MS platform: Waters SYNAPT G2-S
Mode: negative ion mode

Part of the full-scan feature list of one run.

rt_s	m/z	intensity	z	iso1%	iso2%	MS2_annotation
42	195.051	4.9e4	-	-	-
46	179.056	9.5e4	-	-	-
46	300.038	4.7e3	-	-	-
46	124.991	2.9e3	-	-	-
46	101.024	1.9e3	-	-	-
51	191.019	8.0e5	-	-	-
51	111.009	4.3e5	-	-	-
51	167.021	2.1e5	-	-	-	C5H4N4O3 [M-H]-
51	173.009	5.2e4	-	-	-
51	129.019	4.2e4	1	6	-
51	254.981	1.4e4	-	-	-	C6H7O9S-
51	261.026	8.5e3	-	-	-
51	147.030	6.2e3	-	-	-
51	175.025	4.0e3	-	-	-
51	133.051	1.7e3	-	-	-
51	125.025	1.6e3	-	-	-
51	113.025	1.5e3	-	-	-
54	216.909	4.5e4	-	-	-
54	204.981	6.7e3	-	-	-
54	194.927	5.4e3	-	-	-
54	218.905	3.5e3	-	-	-
54	264.054	3.3e3	-	-	-
54	243.062	2.2e3	-	-	-
54	194.960	1.9e3	-	-	-
59	310.968	2.2e4	1	9	4
59	430.918	6.8e3	-	-	-
59	435.957	6.1e3	-	-	-
59	363.881	2.6e3	-	-	-
59	348.924	2.5e3	-	-	-
59	341.898	2.5e3	-	-	-
63	405.028	3.0e4	1	12	-
63	332.951	1.2e4	1	7	-
63	427.009	9.9e3	-	-	-
63	524.978	5.4e3	-	-	-
63	452.901	2.8e3	-	-	-
63	448.992	2.8e3	-	-	-
63	421.003	1.6e3	-	-	-
63	354.933	1.3e3	-	-	-
63	213.002	1.2e3	-	-	-
63	151.026	1.2e3	-	-	-
66	128.036	4.4e3	-	-	-
66	387.018	4.0e3	-	-	-
66	408.999	2.0e3	-	-	-
71	222.992	1.4e4	-	-	-
71	285.061	1.2e4	-	-	-
71	227.997	1.1e4	1	10	5	C8H6NO5S-
71	189.040	6.1e3	-	-	-
71	302.051	5.8e3	-	-	-
71	240.051	5.8e3	-	-	-
71	342.044	4.8e3	-	-	-
71	180.066	2.8e3	-	-	-
71	359.098	2.2e3	-	-	-
71	188.056	1.7e3	-	-	-
71	440.011	1.6e3	-	-	-
71	249.007	1.4e3	-	-	-
71	220.975	1.2e3	-	-	-
74	260.023	6.5e4	1	10	-	C9H10NO6S-
74	282.005	2.0e4	-	-	-
74	214.018	4.6e3	-	-	-
74	117.019	4.4e3	-	-	-
74	221.067	4.3e3	-	-	-
74	365.135	3.3e3	1	19	-
74	379.971	2.5e3	-	-	-
74	297.979	2.1e3	-	-	-
74	176.980	2.1e3	-	-	-
74	301.055	2.0e3	-	-	-
74	190.965	1.5e3	-	-	-
79	225.063	1.0e4	-	-	-
79	197.068	8.7e3	-	-	-	C7H9N4O3-
79	263.023	7.2e3	1	11	-
79	147.030	5.6e3	-	-	-
79	289.056	1.1e3	-	-	-
82	192.981	1.1e4	-	-	-
82	343.066	2.8e3	-	-	-
82	328.045	2.7e3	-	-	-
82	191.002	1.8e3	-	-	-
87	324.072	1.4e4	1	15	-
87	188.002	1.2e4	1	9	-
87	232.029	1.1e4	-	-	-	C8H10NO5S-
87	188.986	5.7e3	-	-	-
87	167.035	3.4e3	-	-	-
87	280.028	2.5e3	-	-	-
87	161.046	2.5e3	-	-	-
87	365.048	1.4e3	-	-	-
87	216.033	1.2e3	-	-	-
91	138.056	9.1e3	-	-	-
91	180.053	6.4e3	-	-	-
91	142.051	3.7e3	-	-	-
91	144.067	3.3e3	-	-	-
91	108.046	1.2e3	-	-	-
94	319.066	1.7e4	1	15	-
94	182.046	1.4e4	-	-	-
94	197.045	1.2e4	-	-	-
94	215.104	8.8e3	-	-	-
94	230.049	8.1e3	-	-	-	C9H12NO4S-
94	204.981	5.4e3	-	-	-
94	137.025	4.0e3	-	-	-
94	163.061	2.7e3	-	-	-
94	341.048	2.6e3	-	-	-
94	265.032	1.9e3	-	-	-
94	103.040	1.4e3	-	-	-
94	173.094	1.3e3	-	-	-
99	383.118	1.9e4	1	3	-
99	219.078	2.9e3	-	-	-
99	137.036	2.5e3	-	-	-
99	194.049	1.5e3	-	-	-
99	143.035	1.3e3	-	-	-
99	451.104	1.2e3	-	-	-
102	181.037	1.8e5	-	-	-
102	138.031	1.1e4	-	-	-
102	133.051	1.3e3	-	-	-
107	165.042	9.9e4	1	7	-	C6H5N4O2-
107	197.068	1.8e4	-	-	-	C7H9N4O3-
107	147.066	7.0e3	-	-	-
107	263.022	4.5e3	-	-	-
107	191.002	4.1e3	-	-	-
107	340.067	3.9e3	-	-	-
107	141.019	2.3e3	-	-	-
107	286.037	2.2e3	-	-	-
107	164.071	1.6e3	-	-	-
111	227.997	7.7e4	1	9	-	C8H6NO5S-
111	177.023	2.0e4	-	-	-
111	161.045	5.0e3	-	-	-
111	301.056	1.6e3	-	-	-
115	168.030	4.9e4	-	-	-
115	233.012	4.1e4	1	9	-	C8H9O6S-
115	377.143	2.3e4	1	18	-
115	393.102	1.3e4	-	-	-
115	220.976	7.1e3	-	-	-
115	131.035	5.8e3	-	-	-
115	148.040	5.4e3	-	-	-
115	315.071	5.3e3	-	-	-
115	153.056	3.7e3	-	-	-
115	124.040	3.6e3	-	-	-
115	127.040	3.5e3	-	-	-
115	258.007	2.9e3	-	-	-
115	307.049	2.9e3	-	-	-
115	371.084	2.7e3	-	-	-
115	159.066	2.6e3	-	-	-
115	355.065	2.5e3	-	-	-
115	234.992	1.5e3	-	-	-
115	419.154	1.5e3	-	-	-
115	333.081	1.4e3	-	-	-
115	271.129	1.2e3	-	-	-
119	195.052	7.5e5	-	-	-	C7H7N4O3-
119	218.996	1.2e5	-	-	-	C7H7O6S-
119	303.071	4.8e4	-	-	-
119	194.045	3.5e4	-	-	-
119	137.024	1.8e4	-	-	-
119	278.069	1.3e4	-	-	-
119	249.006	7.9e3	-	-	-
119	232.976	7.9e3	-	-	-
119	139.040	6.0e3	-	-	-
119	124.016	4.6e3	-	-	-
119	343.101	4.2e3	-	-	-
119	153.019	3.3e3	-	-	-
119	253.082	3.2e3	-	-	-
119	329.085	2.9e3	-	-	-
119	145.062	2.6e3	-	-	-
119	246.007	2.1e3	-	-	-
119	354.082	1.8e3	-	-	-
119	387.091	1.4e3	-	-	-
122	324.071	1.6e5	-	-	-	C14H14NO8-
122	246.991	8.1e4	1	8	4	C8H7O7S-
122	343.066	6.8e4	-	-	-
122	230.996	5.6e4	1	9	-
122	375.128	5.5e4	1	16	-
122	175.024	2.1e4	1	5	-
122	167.034	1.4e4	-	-	-
122	113.024	1.4e4	-	-	-
122	363.164	1.2e4	-	-	-
122	227.103	1.1e4	-	-	-
122	150.056	1.1e4	-	-	-
122	543.132	1.1e4	-	-	-
122	193.035	9.6e3	-	-	-
122	267.097	8.9e3	-	-	-
122	111.008	5.6e3	-	-	-
122	145.050	4.9e3	-	-	-
122	340.071	3.8e3	-	-	-
122	427.122	3.6e3	-	-	-
122	277.037	3.6e3	-	-	-
122	285.144	3.5e3	-	-	-
122	389.105	3.2e3	-	-	-
122	413.106	3.0e3	-	-	-
122	245.113	2.5e3	-	-	-
122	292.085	2.3e3	-	-	-
122	373.112	2.3e3	-	-	-
122	189.077	2.2e3	-	-	-
122	429.102	2.0e3	-	-	-
122	103.004	1.1e3	-	-	-
127	204.981	8.6e4	-	-	-
127	361.149	4.7e4	1	16	-
127	121.030	4.0e4	-	-	-
127	157.051	3.4e4	-	-	-
127	415.159	2.1e4	-	-	-
127	181.050	1.6e4	-	-	-
127	337.055	1.1e4	-	-	-
127	125.024	1.0e4	-	-	-
127	179.034	7.3e3	-	-	-
127	209.044	6.3e3	-	-	-
127	162.022	4.4e3	-	-	-
127	417.175	4.3e3	-	-	-
127	445.206	3.6e3	-	-	-
127	385.113	3.5e3	-	-	-
127	379.159	3.1e3	-	-	-
127	415.122	2.9e3	-	-	-
127	353.086	2.7e3	-	-	-
127	191.056	2.6e3	-	-	-
127	387.127	2.0e3	-	-	-
127	373.077	1.7e3	-	-	-
127	447.185	1.7e3	-	-	-
127	331.101	1.5e3	-	-	-
127	417.139	1.5e3	-	-	-
127	445.172	1.4e3	-	-	-
131	188.986	3.2e5	-	-	-	C6H5O5S-
131	211.061	9.9e4	-	-	-
131	151.040	6.8e4	-	-	-
131	109.030	4.9e4	-	-	-
131	330.028	4.0e4	-	-	-
131	305.033	2.2e4	-	-	-
131	149.061	1.8e4	-	-	-
131	261.007	1.6e4	-	-	-
131	317.033	1.2e4	-	-	-
131	199.097	6.7e3	-	-	-
131	160.040	5.9e3	-	-	-
131	401.144	5.3e3	-	-	-
131	277.001	4.3e3	-	-	-
131	339.071	3.3e3	-	-	-
131	381.081	2.1e3	-	-	-
131	129.055	1.3e3	-	-	-
131	137.061	1.2e3	-	-	-
136	369.082	9.5e4	-	-	-
136	275.022	2.5e4	-	-	-
136	258.991	1.7e4	-	-	-
136	289.002	1.1e4	-	-	-
136	291.017	6.2e3	-	-	-
136	341.087	5.2e3	-	-	-
136	391.063	4.5e3	-	-	-
136	193.050	3.8e3	-	-	-
136	439.124	1.5e3	-	-	-
139	371.097	1.1e6	1	14	-
139	203.002	3.6e5	-	-	-	C7H7O5S-
139	245.012	1.3e5	-	-	-
139	393.079	8.8e4	-	-	-
139	218.997	2.5e4	-	-	-
139	401.107	2.0e4	-	-	-
139	159.066	7.4e3	-	-	-
139	165.055	5.0e3	-	-	-
139	327.071	4.7e3	-	-	-
139	135.045	4.5e3	-	-	-
139	259.119	4.2e3	-	-	-
139	383.097	3.3e3	-	-	-
139	443.190	3.0e3	-	-	-
139	399.128	3.0e3	-	-	-
139	191.035	1.4e3	-	-	-
144	212.002	4.5e6	-	-	-
144	145.062	5.8e5	-	-	-
144	128.035	1.1e4	-	-	-
144	273.007	1.0e4	-	-	-
144	399.091	5.4e3	-	-	-
144	306.101	1.9e3	-	-	-
148	178.051	1.1e6	-	-	-	C9H8NO3-
148	134.061	2.4e5	-	-	-
148	241.119	1.8e5	-	-	-	C11H17N2O4-
148	287.022	3.4e4	-	-	-
148	401.180	2.2e4	1	17	-
148	233.012	1.7e4	-	-	-
148	289.038	1.1e4	-	-	-
148	383.043	7.3e3	1	21	-
148	195.066	6.5e3	-	-	-
148	525.123	4.7e3	-	-	-
148	276.026	2.8e3	-	-	-
148	335.134	2.8e3	-	-	-
148	347.133	2.0e3	-	-	-
148	355.102	1.7e3	-	-	-
151	250.071	3.2e4	-	-	-
151	399.164	3.1e4	-	-	-
151	367.102	1.5e4	1	16	-
151	415.032	1.4e4	-	-	-
151	373.112	1.2e4	-	-	-
151	357.118	1.1e4	-	-	-
151	191.056	8.7e3	-	-	-
151	206.082	7.8e3	-	-	-
151	395.094	4.2e3	-	-	-
151	341.123	3.6e3	-	-	-
151	197.081	3.1e3	-	-	-
151	225.076	2.9e3	-	-	-
151	419.191	2.6e3	-	-	-
151	471.183	1.9e3	-	-	-
151	360.137	1.8e3	-	-	-
151	331.048	1.6e3	-	-	-
151	439.119	1.5e3	-	-	-
151	213.077	1.2e3	-	-	-
151	431.227	1.2e3	-	-	-
156	257.012	4.1e3	-	-	-
156	361.113	3.2e3	-	-	-
156	425.106	1.8e3	-	-	-
156	271.027	1.7e3	-	-	-
156	430.215	1.6e3	-	-	-
156	177.056	1.4e3	-	-	-
160	343.139	2.1e4	-	-	-
160	299.077	1.9e4	-	-	-
160	193.035	1.4e4	-	-	-
160	455.152	6.7e3	-	-	-
160	201.113	6.1e3	-	-	-
160	199.097	5.6e3	-	-	-
160	347.170	4.5e3	-	-	-
160	215.092	3.2e3	-	-	-
160	441.137	2.4e3	-	-	-
160	425.180	2.1e3	-	-	-
160	411.128	1.8e3	-	-	-
160	245.139	1.8e3	-	-	-
160	127.077	1.6e3	-	-	-
160	131.035	1.5e3	-	-	-
160	237.075	1.5e3	-	-	-
160	405.176	1.4e3	-	-	-
164	345.155	5.8e5	-	-	-	C16H25O8-
164	203.002	3.2e5	-	-	-	C7H7O5S-
164	350.087	5.2e4	-	-	-
164	123.045	3.5e4	-	-	-
164	413.142	2.4e4	-	-	-
164	403.159	6.3e3	-	-	-
164	447.222	4.5e3	-	-	-
164	349.150	2.3e3	-	-	-
164	429.175	1.5e3	-	-	-
164	122.037	1.1e3	-	-	-
168	331.121	1.3e5	-	-	-
168	264.087	3.5e4	-	-	-
168	373.114	1.2e4	-	-	-
168	363.128	5.8e3	-	-	-
168	183.102	1.5e3	-	-	-
168	329.032	1.4e3	-	-	-
168	421.170	1.2e3	-	-	-
168	308.116	1.2e3	-	-	-
173	107.050	4.4e5	1	6	-
173	187.097	4.5e4	-	-	-
173	427.195	1.9e4	1	21	-
176	187.007	5.5e6	1	9	-	C7H7O4S-
176	363.074	1.6e4	-	-	-
176	202.108	4.5e3	-	-	-
176	351.068	1.5e3	-	-	-
180	273.007	1.3e4	-	-	-
180	193.050	3.7e3	-	-	-
180	397.149	2.9e3	-	-	-
180	465.196	1.4e3	-	-	-
180	345.118	1.3e3	-	-	-
184	255.134	2.6e5	-	-	-	C12H19N2O4-
184	145.062	6.7e4	-	-	-
184	203.001	4.5e4	-	-	-
184	403.196	1.4e4	-	-	-
184	447.222	8.5e3	-	-	-
184	123.045	6.6e3	-	-	-
184	557.058	6.6e3	-	-	-
184	385.111	2.5e3	-	-	-
184	579.039	2.1e3	-	-	-
184	465.132	1.9e3	-	-	-
184	227.128	1.6e3	-	-	-
188	375.128	2.1e4	1	16	-
188	459.148	1.3e4	-	-	-
188	401.143	8.6e3	-	-	-
188	397.110	6.8e3	-	-	-
188	429.211	4.7e3	-	-	-
188	171.102	4.7e3	-	-	-
188	185.082	2.8e3	-	-	-
188	527.247	2.6e3	1	25	-
188	165.055	2.4e3	-	-	-
188	207.064	2.0e3	-	-	-
188	233.012	1.9e3	-	-	-
188	263.103	1.8e3	-	-	-
188	172.991	1.7e3	-	-	-
188	221.079	1.5e3	-	-	-
188	287.150	1.4e3	-	-	-
193	199.097	2.9e3	-	-	-
193	445.170	2.7e3	-	-	-
193	431.226	2.5e3	-	-	-
193	428.199	2.4e3	-	-	-
193	301.165	2.1e3	-	-	-
193	495.183	1.7e3	1	25	-
193	349.150	1.5e3	-	-	-
193	229.017	1.2e3	-	-	-
193	478.169	1.1e3	-	-	-
196	359.134	1.1e4	-	-	-
196	212.002	6.7e3	1	14	-
196	381.117	3.7e3	-	-	-
196	243.124	2.5e3	-	-	-
196	178.051	2.3e3	1	11	-
196	443.188	2.0e3	-	-	-
196	241.108	2.0e3	-	-	-
196	259.027	1.6e3	-	-	-
196	389.143	1.4e3	-	-	-
196	333.137	1.2e3	-	-	-
196	393.119	1.1e3	-	-	-
201	267.135	1.6e4	-	-	-
201	201.113	3.0e3	-	-	-
201	297.044	2.4e3	-	-	-
201	335.121	1.8e3	-	-	-
201	405.176	1.6e3	-	-	-
204	439.160	1.4e4	1	26	-
204	363.166	5.2e3	-	-	-
204	403.160	4.2e3	1	30	-
